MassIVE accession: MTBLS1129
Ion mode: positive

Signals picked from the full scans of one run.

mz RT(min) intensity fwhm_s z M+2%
450.708 3.23 5.4e3 2 2 -
878.425 3.23 3.7e3 3 - -
256.954 3.23 3.4e3 31 - -
279.092 3.24 8.1e3 7 1 -
645.596 3.25 4.2e3 2 - -
255.010 3.25 3.7e3 12 - -
411.006 3.25 5.5e3 2 - -
688.597 3.25 3.6e3 2 - -
645.339 3.25 3.4e3 3 2 -
339.047 3.26 2.5e4 2 1 9
450.040 3.26 1.7e4 2 1 -
622.348 3.26 1.6e4 2 2 -
215.049 3.26 1.5e4 2 - -
472.023 3.26 8.7e3 2 1 -
633.336 3.26 6.2e3 2 2 -
641.321 3.26 5.8e3 2 2 -
367.040 3.26 3.9e3 2 - -
259.203 3.26 2.2e4 2 1 -
427.883 3.26 7.0e3 2 - -
406.049 3.27 4.0e3 2 - -
553.777 3.28 1.3e4 3 - -
553.784 3.28 1.2e4 3 2 -
553.531 3.28 1.1e4 3 2 -
737.702 3.28 5.4e3 3 3 -
149.044 3.28 3.8e3 2 - -
203.064 3.30 1.0e4 4 1 -
236.999 3.30 4.7e3 3 - -
299.110 3.30 2.4e4 2 1 -
812.297 3.30 4.3e3 2 - -
801.059 3.30 3.9e3 2 - -
315.078 3.30 3.6e3 3 - -
417.635 3.30 3.4e3 2 2 -
425.627 3.31 1.1e4 2 2 -
774.346 3.31 1.0e4 2 1 -
643.256 3.31 6.5e3 2 - -
796.332 3.31 5.9e3 2 - -
398.664 3.31 5.3e3 2 2 -
471.945 3.31 3.9e3 2 3 -
800.889 3.31 3.7e3 3 - -
154.991 3.31 3.6e3 98 - -
279.096 3.31 7.8e3 3 1 -
257.979 3.31 4.6e3 17 - -
976.440 3.31 4.3e3 2 1 -
732.587 3.31 4.2e3 2 2 -
656.334 3.31 3.8e3 2 - -
666.853 3.32 6.5e3 2 2 -
656.584 3.32 4.7e3 3 2 -
732.834 3.32 4.2e3 2 - -
869.815 3.32 5.3e3 3 - -
218.974 3.32 3.8e3 3 - -
870.213 3.32 3.6e3 2 - -
185.114 3.33 1.2e4 3 - -
755.856 3.33 6.7e3 2 3 -
907.427 3.33 4.9e3 2 - -
724.846 3.33 4.1e3 2 - -
772.875 3.33 4.0e3 2 - -
779.701 3.33 3.8e3 3 - -
944.063 3.33 3.4e3 3 - -
846.070 3.33 2.6e4 4 - -
846.272 3.33 1.8e4 2 - -
651.132 3.33 1.5e4 4 - -
939.958 3.33 1.5e4 5 - -
939.736 3.33 1.1e4 4 3 -
756.025 3.33 8.8e3 2 - -
907.022 3.33 8.8e3 2 - -
907.222 3.33 7.4e3 2 - -
906.825 3.33 6.8e3 2 1 -
756.354 3.33 6.0e3 2 - -
830.676 3.33 4.1e3 2 - -
849.870 3.33 4.0e3 2 - -
779.519 3.33 3.3e3 3 - -
650.975 3.34 1.5e4 3 - -
939.847 3.34 1.3e4 4 - -
940.183 3.34 8.7e3 6 - -
846.469 3.34 7.5e3 3 - -
766.780 3.34 6.7e3 4 - -
651.289 3.34 6.1e3 3 - -
830.513 3.34 5.0e3 2 - -
769.786 3.34 3.9e3 3 - -
712.227 3.34 3.3e3 3 - -
944.168 3.34 3.2e3 3 - -
846.367 3.34 9.9e3 4 - -
858.405 3.34 6.0e3 2 - -
858.610 3.34 5.3e3 3 - -
858.212 3.34 5.0e3 2 - -
895.614 3.35 9.0e3 3 - -
895.415 3.35 6.7e3 2 - -
715.510 3.35 5.9e3 3 - -
896.018 3.35 4.9e3 2 - -
849.760 3.35 4.5e3 4 - -
715.340 3.35 4.4e3 2 3 -
940.406 3.35 4.3e3 5 - -
858.806 3.35 3.8e3 2 - -
850.063 3.35 3.7e3 2 - -
896.223 3.35 3.5e3 2 - -
240.150 3.35 2.0e4 2 - -
895.624 3.35 8.7e3 3 - -
895.821 3.35 7.5e3 2 - -
746.354 3.35 6.9e3 2 3 -
746.859 3.35 6.0e3 2 - -
